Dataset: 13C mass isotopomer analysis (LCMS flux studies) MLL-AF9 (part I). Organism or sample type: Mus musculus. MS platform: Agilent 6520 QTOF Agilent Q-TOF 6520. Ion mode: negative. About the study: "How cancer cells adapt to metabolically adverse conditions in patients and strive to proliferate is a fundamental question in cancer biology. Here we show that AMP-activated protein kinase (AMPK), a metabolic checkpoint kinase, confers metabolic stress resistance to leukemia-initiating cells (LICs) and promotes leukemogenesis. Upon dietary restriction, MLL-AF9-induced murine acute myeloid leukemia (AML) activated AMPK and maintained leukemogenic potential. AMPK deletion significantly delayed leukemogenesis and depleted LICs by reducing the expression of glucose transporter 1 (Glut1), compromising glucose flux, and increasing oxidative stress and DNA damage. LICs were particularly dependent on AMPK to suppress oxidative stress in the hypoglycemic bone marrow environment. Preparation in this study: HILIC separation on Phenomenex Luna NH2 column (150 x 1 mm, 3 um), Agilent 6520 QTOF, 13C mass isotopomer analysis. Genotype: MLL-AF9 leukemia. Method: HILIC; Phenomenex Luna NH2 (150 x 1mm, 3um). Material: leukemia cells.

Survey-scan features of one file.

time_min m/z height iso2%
15.54 171.059 1.6e4 -
15.54 326.976 1.5e4 -
15.54 212.961 6.6e3 -
15.56 174.937 1.9e4 -
15.56 96.967 8.5e3 -
15.56 268.972 7.3e3 -
15.58 300.047 2.1e4 3
15.59 229.010 4.4e4 3
15.59 289.032 2.3e4 -
15.59 382.099 2.1e4 4
15.59 425.079 1.2e4 14
15.59 356.988 1.1e4 -
15.61 288.949 1.9e4 -
15.63 259.022 6.0e4 -
15.71 322.044 7.5e4 -
15.71 247.040 7.6e3 -
15.73 373.099 6.4e4 3
15.79 323.027 2.2e5 4
15.79 401.004 1.4e4 10
15.79 647.062 9.0e3 9
15.81 670.090 3.2e4 7
15.81 493.024 6.9e3 -
15.84 346.055 6.4e5 2
15.84 693.117 5.5e4 7
15.84 424.031 2.2e4 7
15.84 516.052 1.1e4 8
15.84 211.000 7.1e3 -
15.86 404.013 2.2e4 53
15.86 715.099 8.0e3 11
15.86 304.037 7.0e3 -
15.86 609.767 6.4e3 -
15.93 236.022 1.3e4 -
15.93 266.033 9.6e3 -
15.99 601.321 7.0e3 -
15.99 458.182 6.6e3 -
16.01 441.131 1.1e4 -
16.04 250.037 6.0e4 6
16.06 129.018 1.3e4 -
16.06 588.073 1.0e4 7
16.06 330.918 8.2e3 -
16.11 604.069 3.0e4 6
16.11 258.920 2.6e4 -
16.16 247.041 8.5e3 -
16.19 305.068 1.5e4 -
16.19 633.126 7.5e3 16
16.21 611.144 1.0e5 14
16.28 168.990 7.0e3 -
16.29 558.064 1.1e4 -
16.33 234.913 2.7e4 -
16.33 252.923 1.2e4 -
16.34 96.969 7.9e3 -
16.36 174.946 4.5e4 -
16.36 236.903 2.5e4 -
16.36 216.927 1.2e4 -
16.36 312.891 1.1e4 -
16.36 374.846 1.0e4 27
16.38 314.884 2.2e4 -
16.38 254.913 1.7e4 5
16.38 296.870 1.6e4 -
16.38 176.937 1.4e4 -
16.39 194.945 1.2e4 -
16.39 334.879 7.3e3 -
16.43 134.894 2.4e4 -
16.46 136.893 7.7e3 -
16.51 991.488 1.9e4 -
16.51 991.688 1.8e4 -
16.51 991.290 1.3e4 -
16.51 991.889 1.3e4 -
16.51 826.073 6.8e3 -
16.53 992.088 8.4e3 -
16.66 247.054 4.1e4 -
16.66 261.071 3.4e4 -
16.68 229.045 2.1e4 -
16.69 379.048 1.0e4 -
16.69 317.098 8.4e3 -
16.74 362.050 9.0e4 3
16.74 303.082 1.5e4 -
16.78 289.067 1.8e4 -
16.78 271.057 1.3e4 -
16.88 294.992 1.1e5 6
16.88 173.008 1.1e4 -
16.89 191.019 4.6e5 2
16.89 111.008 3.9e4 2
16.89 129.019 1.8e4 -
16.89 411.077 9.4e3 9
16.89 147.029 7.6e3 -
16.91 293.996 2.6e4 -
16.98 347.039 2.8e4 -
17.06 204.033 3.7e4 7
17.06 248.023 2.7e4 -
17.06 126.056 1.8e4 -
17.06 82.066 1.1e4 -
17.08 170.045 6.5e3 -
17.11 324.021 6.7e3 -
17.23 441.131 6.9e3 -
17.29 579.026 3.0e4 6
17.53 247.040 9.0e3 -
17.69 402.009 3.2e4 -
17.73 168.990 8.6e3 -
17.89 402.993 8.1e4 3
17.89 440.948 1.1e4 13
17.98 426.021 3.3e5 3
17.98 463.976 3.5e4 10
17.98 499.951 2.2e4 39
17.98 537.909 1.0e4 56
17.98 346.056 9.7e3 -
17.98 503.998 8.2e3 -
17.98 483.978 6.9e3 44
17.99 448.002 9.1e3 -
18.59 481.977 9.2e3 -
18.61 481.975 1.0e4 -
18.64 462.065 3.1e4 6
18.64 500.020 1.0e4 11
18.69 338.987 3.4e4 6
18.69 376.943 1.1e4 16
18.74 505.987 1.4e5 4
18.74 426.020 1.8e4 -
18.74 217.002 1.3e4 -
18.74 617.870 9.0e3 47
18.74 527.968 8.4e3 -
18.76 543.942 3.9e4 11
18.76 442.015 2.3e4 4
18.76 579.910 9.8e3 83
18.78 144.868 7.4e3 -
18.81 146.865 6.9e3 -
18.83 482.959 2.6e4 5
18.83 520.915 7.7e3 13
19.62 521.983 7.4e3 6
20.82 258.920 4.4e4 -
22.04 330.918 1.5e4 -
22.27 332.915 7.7e3 -
22.29 259.920 1.1e4 -
22.29 260.918 7.8e3 -
22.54 258.920 5.5e4 -
22.57 276.931 7.0e3 -
22.66 257.924 1.4e4 -
22.82 312.907 1.2e4 -
26.11 336.898 1.1e4 -
26.31 154.946 1.7e4 -
26.32 172.957 3.2e4 -
26.32 232.924 1.6e4 -
26.34 208.934 1.1e4 -
26.37 664.317 6.8e3 46
26.74 235.180 2.0e4 -
26.74 271.154 1.4e4 -
26.81 514.670 9.2e3 -
26.81 1030.353 7.7e3 23
26.84 59.014 3.1e4 -
26.84 211.078 2.7e4 7
26.84 325.032 2.0e4 40
26.86 271.099 5.6e4 5
26.86 93.034 1.5e4 -
26.86 289.057 1.1e4 -
26.86 563.116 7.7e3 42
26.87 447.016 8.0e3 42
26.89 265.146 7.3e3 -
26.91 297.151 9.4e3 -
26.92 399.051 2.9e4 46
26.97 311.167 1.9e4 8
27.02 255.231 2.4e4 -
27.04 325.182 1.2e4 12
27.07 285.097 1.6e5 9
27.07 345.116 3.7e4 -
27.07 321.073 3.2e4 39
27.07 247.040 7.2e3 -
27.09 459.018 1.5e4 61
27.11 339.199 7.7e3 12
27.12 473.070 1.4e4 54
27.21 283.263 6.9e3 -
27.22 519.109 3.0e5 48
27.26 383.065 2.9e4 74
27.34 533.036 1.4e4 56
27.34 547.096 6.3e3 55
27.36 359.115 4.3e4 16
27.36 395.092 1.9e4 50
27.37 223.027 7.5e3 12
27.44 579.075 7.3e4 54
27.44 543.099 2.3e4 40
27.44 957.510 1.7e4 -
27.46 441.131 2.1e6 43
27.46 405.155 6.0e5 11
27.46 465.174 2.7e5 13
27.46 593.127 5.0e4 55
27.46 599.230 2.5e4 -
27.46 539.140 1.1e4 28
27.49 834.528 2.7e4 -
27.49 597.117 6.4e3 -
27.56 835.532 1.5e4 -
27.61 258.920 1.2e4 -
27.62 455.058 1.5e4 56
27.64 653.094 5.3e4 63
27.66 645.448 9.1e3 -
27.67 861.548 8.2e3 -
27.71 647.464 2.6e4 21
27.71 399.051 7.3e3 -
27.71 433.135 7.2e3 21
27.72 469.111 1.4e4 58
27.76 667.146 1.9e4 65
27.77 738.506 8.0e3 -
27.79 673.480 2.2e4 -
